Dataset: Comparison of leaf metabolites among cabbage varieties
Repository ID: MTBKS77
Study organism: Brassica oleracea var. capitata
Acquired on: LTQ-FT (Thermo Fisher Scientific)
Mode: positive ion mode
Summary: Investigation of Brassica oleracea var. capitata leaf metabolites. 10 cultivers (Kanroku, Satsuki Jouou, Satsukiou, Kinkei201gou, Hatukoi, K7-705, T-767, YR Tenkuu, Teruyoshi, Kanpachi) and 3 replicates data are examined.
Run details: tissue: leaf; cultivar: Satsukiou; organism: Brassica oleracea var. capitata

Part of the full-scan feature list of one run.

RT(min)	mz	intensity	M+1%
36.66	495.113	2.3e4	-
36.69	506.176	2.4e4	-
36.69	1126.687	2.3e4	-
36.69	695.464	1.8e4	-
36.72	381.035	3.4e4	-
36.72	818.412	3.0e4	-
36.72	493.117	2.7e4	-
36.72	1101.618	2.1e4	106
36.72	253.097	1.6e4	-
36.75	810.436	2.2e4	-
36.80	1123.717	1.9e4	-
36.83	811.401	3.0e4	-
36.83	377.047	9.9e3	-
36.86	834.408	9.8e3	-
36.95	449.266	1.8e4	-
36.95	728.366	9.7e3	-
36.99	551.351	3.7e4	-
36.99	376.020	8.9e3	-
36.99	609.235	8.0e3	-
37.02	249.206	2.1e4	-
37.02	308.000	1.7e4	-
37.02	1124.723	8.5e3	-
37.02	223.459	7.9e3	-
37.02	811.438	7.7e3	-
37.05	541.281	3.3e4	-
37.05	309.997	1.7e4	-
37.05	812.419	1.3e4	-
37.05	1118.764	1.1e4	-
37.05	726.470	6.7e3	-
37.08	540.592	9.3e3	-
37.11	266.235	8.8e3	-
37.15	382.029	2.9e4	-
37.15	309.997	1.9e4	-
37.15	540.604	1.1e4	-
37.15	710.454	6.4e3	-
37.18	476.277	2.5e4	-
37.18	728.522	8.9e3	-
37.18	1123.748	6.5e3	-
37.24	381.035	3.7e4	-
37.24	811.876	7.4e3	-
37.24	709.511	5.2e3	-
37.27	610.211	1.4e4	-
37.27	376.021	7.4e3	-
37.27	811.440	7.3e3	-
37.31	1118.764	1.4e4	-
37.31	376.287	7.0e3	-
37.34	254.089	1.4e4	-
37.34	843.453	1.2e4	-
37.34	710.470	6.9e3	-
37.34	702.472	5.1e3	-
37.37	694.453	1.2e4	-
37.40	712.495	1.0e4	-
37.40	1134.746	6.9e3	-
37.44	780.553	1.2e4	-
37.44	855.500	1.1e4	-
37.47	308.000	1.8e4	-
37.47	309.997	1.8e4	-
37.50	685.467	1.2e4	-
37.53	381.035	3.4e4	-
37.53	612.290	1.1e4	-
37.53	540.593	1.0e4	-
37.53	540.956	7.2e3	-
37.53	253.088	7.0e3	-
37.57	315.093	1.4e4	-
37.57	545.944	1.3e4	-
37.57	142.097	8.3e3	-
37.60	835.490	8.0e3	-
37.64	223.465	1.1e4	-
37.64	810.343	8.0e3	-
37.64	198.185	7.1e3	-
37.67	235.165	7.6e3	-
37.71	308.000	2.0e4	-
37.71	1119.655	1.5e4	52
37.71	694.452	1.0e4	-
37.71	810.955	9.5e3	-
37.71	345.281	9.4e3	-
37.71	702.475	8.6e3	-
37.71	540.622	7.9e3	-
37.74	267.236	8.4e3	-
37.78	625.275	2.2e4	-
37.78	685.496	9.0e3	-
37.78	1101.765	8.1e3	-
37.84	249.206	1.8e4	-
37.84	696.467	9.8e3	-
37.88	308.000	1.9e4	-
37.88	608.267	1.3e4	-
37.88	463.130	1.1e4	-
37.88	628.195	1.0e4	-
37.88	341.250	7.3e3	-
37.91	1123.751	9.9e3	-
37.91	711.486	9.0e3	-
37.95	480.156	1.2e4	-
37.95	1134.742	7.6e3	-
37.95	551.329	5.4e3	-
37.98	610.305	9.9e3	-
38.02	309.997	1.5e4	-
38.02	710.471	1.3e4	-
38.05	696.416	4.5e4	-
38.05	579.365	9.3e3	-
38.05	834.503	9.0e3	-
38.08	679.389	4.6e4	-
38.08	1118.648	2.5e4	-
38.08	308.000	1.8e4	-
38.15	551.853	2.1e4	-
38.19	249.206	2.1e4	-
38.19	315.093	1.3e4	-
38.19	711.485	1.2e4	-
38.22	609.291	4.7e4	-
38.22	380.039	1.9e4	-
38.22	545.944	1.9e4	-
38.22	727.329	9.2e3	-
38.26	266.232	4.3e4	-
38.26	308.000	2.0e4	-
38.26	389.112	1.2e4	-
38.26	235.173	9.3e3	-
38.26	237.187	9.1e3	-
38.29	382.029	3.2e4	-
38.29	609.235	1.3e4	-
38.32	551.351	3.3e4	-
38.32	607.397	1.5e4	-
38.32	1102.621	1.0e4	-
38.32	469.338	9.8e3	-
38.32	726.391	8.0e3	-
38.36	381.035	4.3e4	-
38.39	541.614	1.8e4	-
38.39	811.440	8.0e3	-
38.39	378.049	4.8e3	-
38.43	812.419	1.2e4	-
38.43	709.465	1.1e4	-
38.43	608.267	1.1e4	-
38.43	540.594	9.7e3	104
38.43	811.457	7.3e3	-
38.43	469.362	6.6e3	-
38.46	266.232	4.1e4	-
38.46	712.499	1.2e4	-
38.46	378.018	9.8e3	-
38.46	607.248	4.5e3	-
38.50	615.404	1.7e4	-
38.50	728.365	1.2e4	-
38.50	327.271	1.1e4	-
38.53	811.375	1.7e4	-
38.53	726.377	1.5e4	-
38.53	685.495	9.4e3	-
38.53	834.477	6.3e3	-
38.57	308.000	2.0e4	-
38.57	857.518	1.3e4	-
38.57	574.491	1.2e4	-
38.60	377.032	1.6e4	-
38.60	833.500	1.5e4	-
38.60	377.047	9.2e3	-
38.63	379.045	1.0e4	-
38.63	702.476	8.6e3	-
38.67	1139.572	9.0e3	-
38.67	710.449	5.3e3	-
38.70	610.259	2.1e4	-
38.70	380.037	2.1e4	-
38.70	223.470	1.1e4	-
38.77	608.267	1.5e4	-
38.77	712.490	1.4e4	-
38.81	811.401	2.1e4	-
38.81	235.185	8.4e3	-
38.81	142.097	6.2e3	-
38.81	686.454	6.0e3	-
38.84	338.341	1.5e4	-
38.84	711.485	1.4e4	-
38.84	727.348	1.2e4	-
38.84	1147.758	8.0e3	-
38.87	834.477	5.7e3	-
38.95	610.273	1.8e4	-
38.95	811.904	1.7e4	-
38.95	449.266	1.2e4	-
38.95	223.472	1.1e4	-
38.95	253.081	6.9e3	-
38.98	810.956	6.8e3	-
38.98	1124.751	6.2e3	-
39.01	381.035	3.6e4	-
39.01	315.093	1.5e4	-
39.01	389.111	1.3e4	-
39.01	1146.755	1.3e4	-
39.05	308.000	2.2e4	-
39.05	641.270	1.9e4	-
39.05	249.206	1.8e4	-
39.05	712.489	1.1e4	-
39.05	391.284	6.8e3	-
39.05	726.527	6.3e3	-
39.05	726.389	5.8e3	-
39.08	687.486	9.0e3	-
39.08	725.475	8.6e3	-
39.08	198.185	8.6e3	-
39.08	726.472	8.0e3	-
39.08	1101.633	7.8e3	-
39.08	709.509	6.1e3	-
39.12	343.266	1.2e4	-
39.15	266.232	4.2e4	-
39.15	545.943	1.4e4	74
39.19	382.029	2.9e4	-
39.19	1218.774	1.0e4	71
39.19	1119.766	1.0e4	-
39.19	1118.793	9.2e3	-
39.19	707.480	8.7e3	-
